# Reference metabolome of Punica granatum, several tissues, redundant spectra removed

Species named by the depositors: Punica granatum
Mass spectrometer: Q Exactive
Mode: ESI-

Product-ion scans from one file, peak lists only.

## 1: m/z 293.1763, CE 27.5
71.014  8.0, 177.092  5.1, 192.116  6.5, 205.123  7.0, 220.147  48.0, 221.155  100.0, 222.158  6.0, 236.105  64.8, 293.176  7.1

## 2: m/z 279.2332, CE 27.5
59.014  0.5, 69.842  1.0, 163.004  0.8, 279.233  100.0

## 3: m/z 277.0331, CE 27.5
78.959  44.5, 96.970  100.0

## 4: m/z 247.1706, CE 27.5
119.014  0.5, 147.009  0.9, 147.045  0.9, 163.040  0.5, 175.040  0.5, 191.035  1.7, 202.999  1.7, 203.035  0.5, 220.171  0.6, 247.170  100.0

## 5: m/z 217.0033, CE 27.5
59.014  100.0, 174.993  27.4, 217.003  26.6

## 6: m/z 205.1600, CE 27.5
189.129  1.8, 205.160  100.0

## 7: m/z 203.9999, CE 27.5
59.014  18.3, 60.017  8.0, 61.988  100.0

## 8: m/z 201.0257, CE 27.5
59.014  100.0, 157.036  6.4, 201.026  12.7

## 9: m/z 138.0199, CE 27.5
108.022  76.7, 109.025  3.3, 138.020  100.0

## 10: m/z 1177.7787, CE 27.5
207.103  8.2, 277.217  17.6, 455.353  100.0, 456.357  9.4, 721.417  11.7

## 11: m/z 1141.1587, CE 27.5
217.014  4.1, 229.014  5.6, 245.009  7.2, 247.025  5.3, 273.004  9.4, 275.020  6.4, 298.984  5.3, 299.991  4.8, 300.999  100.0, 302.003  4.2, 479.047  20.6, 781.055  4.2

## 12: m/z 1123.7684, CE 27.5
455.353  100.0, 456.357  8.4

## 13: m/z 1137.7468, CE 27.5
487.343  100.0, 488.346  7.9

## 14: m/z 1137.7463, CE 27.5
487.343  100.0, 488.346  8.6

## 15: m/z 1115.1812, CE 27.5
229.014  6.1, 245.009  5.4, 257.010  4.4, 273.004  5.8, 275.020  13.1, 300.999  88.1, 302.003  4.1, 633.074  100.0, 634.077  8.9

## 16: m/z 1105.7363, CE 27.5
117.035  24.7, 145.030  85.0, 471.349  10.6, 633.380  100.0, 634.383  11.4

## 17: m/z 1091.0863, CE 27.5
147.045  4.4, 175.040  17.1, 203.035  12.1, 229.014  5.6, 245.009  7.1, 247.025  13.6, 273.004  10.4, 275.020  7.1, 291.015  13.7, 298.984  6.1, 299.991  4.8, 300.999  100.0, 479.047  21.1, 781.054  4.4

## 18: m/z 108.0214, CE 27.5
50.925  4.5, 64.882  5.0, 67.030  8.0, 81.035  5.2, 108.022  100.0

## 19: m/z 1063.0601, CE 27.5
79.957  7.7, 96.960  59.6, 201.019  4.6, 217.014  5.9, 229.014  6.9, 245.009  10.6, 273.004  11.1, 275.020  8.8, 298.984  4.4, 299.991  6.2, 300.999  100.0, 933.064  15.4, 965.091  33.5, 966.091  4.5

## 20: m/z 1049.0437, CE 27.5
79.957  7.9, 96.960  84.9, 217.014  6.1, 229.014  6.6, 245.009  11.6, 247.025  6.9, 270.989  7.3, 273.004  16.6, 275.020  9.7, 298.983  7.9, 299.991  8.1, 300.999  100.0, 933.065  33.0, 951.075  22.8

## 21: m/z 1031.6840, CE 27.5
78.959  5.4, 79.957  5.6, 96.960  80.8, 300.999  4.6, 485.328  58.3, 486.326  4.0, 487.342  6.2, 545.350  100.0, 546.352  7.4

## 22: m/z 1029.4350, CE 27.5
123.009  6.9, 125.025  7.8, 151.004  5.3, 169.014  11.8, 523.219  100.0, 524.223  9.3

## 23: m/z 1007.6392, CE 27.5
96.960  7.2, 300.999  5.9, 501.324  4.0, 521.304  100.0, 522.308  10.6

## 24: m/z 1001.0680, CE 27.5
125.025  8.0, 169.014  11.2, 217.014  5.3, 229.015  6.4, 245.009  12.3, 273.004  15.7, 275.020  10.5, 298.984  6.8, 300.027  10.8, 300.999  100.0, 463.095  12.6, 537.198  30.9, 933.066  13.4, 965.089  15.2

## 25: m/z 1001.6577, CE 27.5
96.960  20.8, 391.302  5.4, 407.333  8.4, 437.307  8.1, 441.337  16.7, 451.323  7.8, 453.338  100.0, 454.341  8.5, 469.332  34.5, 487.343  65.0, 488.346  5.7
